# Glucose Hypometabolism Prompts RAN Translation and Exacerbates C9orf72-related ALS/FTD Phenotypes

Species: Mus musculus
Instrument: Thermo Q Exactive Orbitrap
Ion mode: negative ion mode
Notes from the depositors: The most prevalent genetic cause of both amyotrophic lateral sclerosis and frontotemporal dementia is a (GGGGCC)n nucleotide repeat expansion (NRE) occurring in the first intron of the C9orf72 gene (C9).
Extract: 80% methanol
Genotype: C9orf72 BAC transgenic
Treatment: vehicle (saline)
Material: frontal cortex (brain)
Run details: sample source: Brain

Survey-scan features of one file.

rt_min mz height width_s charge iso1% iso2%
5.67 340.924 2.6e4 17 - - -
5.69 264.145 7.9e4 15 1 13 -
5.69 204.124 3.6e4 14 - - -
5.71 125.900 6.4e4 38 - - -
5.78 141.011 2.5e4 60 - - -
5.80 418.093 9.9e4 11 1 20 -
5.80 127.040 9.5e4 28 - - -
5.80 420.109 2.4e4 9 - - -
5.80 99.045 2.4e4 149 - - -
5.82 119.031 3.0e4 23 - - -
5.82 128.031 2.4e4 18 - - -
5.84 116.072 3.4e5 34 - - -
5.84 309.887 2.6e4 8 - - -
5.84 188.056 2.4e4 33 - - -
5.84 125.044 2.2e4 15 - - -
5.86 118.918 1.4e5 13 - - -
5.86 347.047 5.4e4 20 - - -
5.86 119.030 4.0e4 34 - - -
5.86 251.079 2.8e4 14 - - -
5.86 161.036 2.2e4 154 - - -
5.88 407.068 1.4e5 20 1 19 -
5.88 147.066 1.2e5 14 - - -
5.88 124.004 8.2e4 150 - - -
5.88 243.164 6.3e4 6 - - -
5.88 269.059 6.1e4 13 - - -
5.88 531.097 5.4e4 13 - - -
5.88 116.935 5.4e4 162 - - -
5.88 518.145 4.9e4 15 1 32 -
5.88 362.988 3.6e4 10 - - -
5.88 423.043 3.2e4 10 - - -
5.88 523.108 2.8e4 13 - - -
5.88 149.945 2.7e4 48 - - -
5.88 128.030 2.7e4 27 - - -
5.90 494.121 3.3e5 13 - - -
5.90 135.971 2.9e5 5 - - -
5.90 509.113 2.1e5 11 1 20 -
5.90 244.060 1.7e5 14 - - -
5.90 216.013 9.6e4 31 - - -
5.90 153.031 8.6e4 160 - - -
5.90 385.086 6.3e4 16 - - -
5.90 116.929 5.8e4 16 - - -
5.90 454.150 5.6e4 13 - - -
5.90 289.067 5.3e4 13 - - -
5.90 435.089 5.1e4 18 - - -
5.90 443.075 4.4e4 15 - - -
5.90 739.188 4.3e4 9 - - -
5.90 775.165 4.2e4 11 - - -
5.90 301.021 4.0e4 16 - - -
5.90 280.036 3.9e4 13 - - -
5.90 429.050 3.7e4 23 - - -
5.90 452.135 3.4e4 10 - - -
5.90 399.122 3.2e4 8 - - -
5.90 607.091 3.1e4 14 - - -
5.90 425.014 2.9e4 25 - - -
5.90 753.183 2.8e4 8 - - -
5.90 372.105 2.7e4 13 - - -
5.92 168.836 2.5e5 13 - - -
5.92 200.056 2.2e5 13 1 7 -
5.92 341.039 7.4e4 18 - - -
5.92 525.087 4.5e4 11 - - -
5.92 385.074 3.8e4 14 - - -
5.92 360.998 3.0e4 11 - - -
5.92 182.046 2.9e4 96 - - -
5.92 357.055 2.7e4 15 - - -
5.92 342.988 2.4e4 11 - - -
5.92 590.109 2.3e4 13 - - -
5.92 720.202 2.1e4 9 - - -
5.94 152.035 1.0e5 19 - - -
5.94 591.117 1.0e5 14 1 21 -
5.94 174.829 7.8e4 13 - - -
5.94 176.826 3.2e4 11 - - -
5.94 383.077 2.7e4 16 - - -
5.94 667.103 2.5e4 13 - - -
5.94 119.069 2.3e4 42 - - -
5.94 306.076 2.2e4 16 - - -
5.96 135.971 2.8e5 114 - - -
5.96 102.056 1.9e5 167 - - -
5.96 132.868 3.2e4 23 - - -
5.96 185.045 3.1e4 132 - - -
5.96 673.120 2.9e4 14 - - -
5.96 145.087 2.5e4 20 - - -
5.96 121.004 2.2e4 95 - - -
5.99 343.095 6.0e4 13 - - -
5.99 147.947 5.6e4 44 - - -
5.99 125.900 4.7e4 5 - - -
5.99 401.051 3.4e4 16 - - -
5.99 119.031 3.0e4 6 - - -
5.99 157.062 2.5e4 98 - - -
6.01 180.034 2.9e4 11 - - -
6.03 187.109 3.3e4 16 - - -
6.03 413.168 2.7e4 18 - - -
6.05 378.061 1.6e5 11 1 11 -
6.05 341.084 2.4e4 13 - - -
6.05 164.986 2.2e4 20 - - -
6.07 137.035 2.7e5 19 1 8 -
6.07 483.086 8.2e4 9 - - -
6.07 397.056 5.5e4 11 - - -
6.07 138.056 4.3e4 26 - - -
6.07 195.087 4.2e4 15 - - -
6.09 191.073 1.5e5 11 - - -
6.09 401.083 1.0e5 10 1 16 -
6.09 245.078 7.4e4 14 - - -
6.09 125.900 5.5e4 9 - - -
6.09 305.099 3.9e4 11 - - -
6.09 389.095 3.2e4 13 - - -
6.11 105.019 9.6e4 16 - - -
6.11 190.077 4.0e4 10 - - -
6.11 128.030 2.6e4 13 - - -
6.13 145.025 3.6e4 16 - - -
6.15 152.986 1.3e5 12 - - -
6.15 135.025 1.2e5 15 - - -
6.15 111.045 2.2e4 61 - - -
6.15 274.993 2.2e4 21 - - -
6.17 154.051 3.4e4 157 - - -
6.17 195.014 2.3e4 15 - - -
6.20 220.009 1.0e5 15 - - -
6.20 233.008 3.9e4 20 - - -
6.20 329.085 3.4e4 12 - - -
6.20 257.151 3.1e4 9 - - -
6.20 221.093 2.5e4 9 - - -
6.20 504.140 2.3e4 15 - - -
6.22 171.008 2.7e5 14 1 7 32
6.22 309.026 1.7e5 14 1 11 8
6.22 192.990 9.9e4 19 - - -
6.22 451.072 9.6e4 11 1 18 -
6.22 302.066 4.0e4 23 - - -
6.22 277.043 4.0e4 16 - - -
6.22 202.053 3.8e4 11 - - -
6.22 195.052 3.2e4 16 - - -
6.22 134.817 2.9e4 12 - - -
6.22 135.248 2.9e4 12 - - -
6.22 351.010 2.9e4 11 - - -
6.22 436.103 2.7e4 9 - - -
6.22 467.046 2.7e4 11 - - -
6.22 198.027 2.7e4 12 - - -
6.22 217.022 2.5e4 16 - - -
6.22 223.964 2.4e4 11 - - -
6.22 251.004 2.3e4 12 - - -
6.24 271.070 2.2e5 11 1 10 -
6.24 533.075 8.7e4 14 1 24 -
6.24 346.119 5.9e4 16 - - -
6.24 451.041 5.0e4 15 - - -
6.24 369.038 4.4e4 14 - - -
6.24 402.128 3.9e4 16 - - -
6.24 223.076 3.8e4 10 - - -
6.24 294.049 3.6e4 14 - - -
6.24 194.987 3.1e4 18 - - -
6.24 609.093 2.5e4 10 - - -
6.24 254.991 2.5e4 19 - - -
6.24 308.997 2.4e4 12 - - -
6.26 92.025 3.3e4 15 - - -
6.26 359.046 3.2e4 21 - - -
6.26 316.982 3.0e4 11 - - -
6.26 412.970 3.0e4 11 - - -
6.28 135.072 1.3e5 10 - - -
6.28 114.056 9.4e4 80 - - -
6.28 217.119 7.1e4 14 - - -
6.28 391.030 6.1e4 15 - - -
6.28 135.040 4.6e4 15 - - -
6.28 261.055 2.8e4 15 - - -
6.28 549.049 2.8e4 15 - - -
6.30 212.002 5.9e4 14 - - -
6.30 309.048 3.7e4 16 - - -
6.30 141.022 2.3e4 30 - - -
6.32 457.058 7.3e4 21 - - -
6.32 397.037 5.8e4 19 - - -
6.32 125.900 3.5e4 20 - - -
6.32 473.032 2.3e4 18 - - -
6.34 129.030 2.6e4 59 - - -
6.34 533.044 2.1e4 18 - - -
6.36 96.970 2.9e5 19 - - -
6.36 98.967 9.2e4 14 - - -
6.36 315.011 3.2e4 15 - - -
6.36 198.954 2.4e4 32 - - -
6.38 299.037 2.7e5 24 1 9 -
6.38 210.983 1.5e5 12 - - -
6.38 321.019 9.9e4 13 - - -
6.38 157.013 6.1e4 23 - - -
6.38 375.024 4.3e4 22 - - -
6.38 258.921 3.3e4 34 - - -
6.38 209.989 2.8e4 14 - - -
6.38 239.016 2.5e4 9 - - -
6.38 219.014 2.3e4 33 - - -
6.38 180.067 2.2e4 32 - - -
6.41 170.833 9.2e4 9 - - -
6.41 168.836 6.8e4 8 - - -
6.41 172.830 5.1e4 8 - - -
6.41 276.931 4.2e4 38 - - -
6.41 132.868 3.5e4 9 - - -
6.41 121.041 2.1e4 43 - - -
6.47 220.065 3.4e4 13 - - -
6.47 204.971 2.6e4 28 - - -
6.47 263.012 2.6e4 29 - - -
6.47 283.028 2.4e4 37 - - -
6.49 146.908 1.8e5 22 - - -
6.49 148.906 8.1e4 22 - - -
6.49 322.092 4.0e4 12 - - -
6.49 340.924 3.8e4 29 - - -
6.52 229.048 4.0e4 12 - - -
6.52 135.050 3.7e4 95 - - -
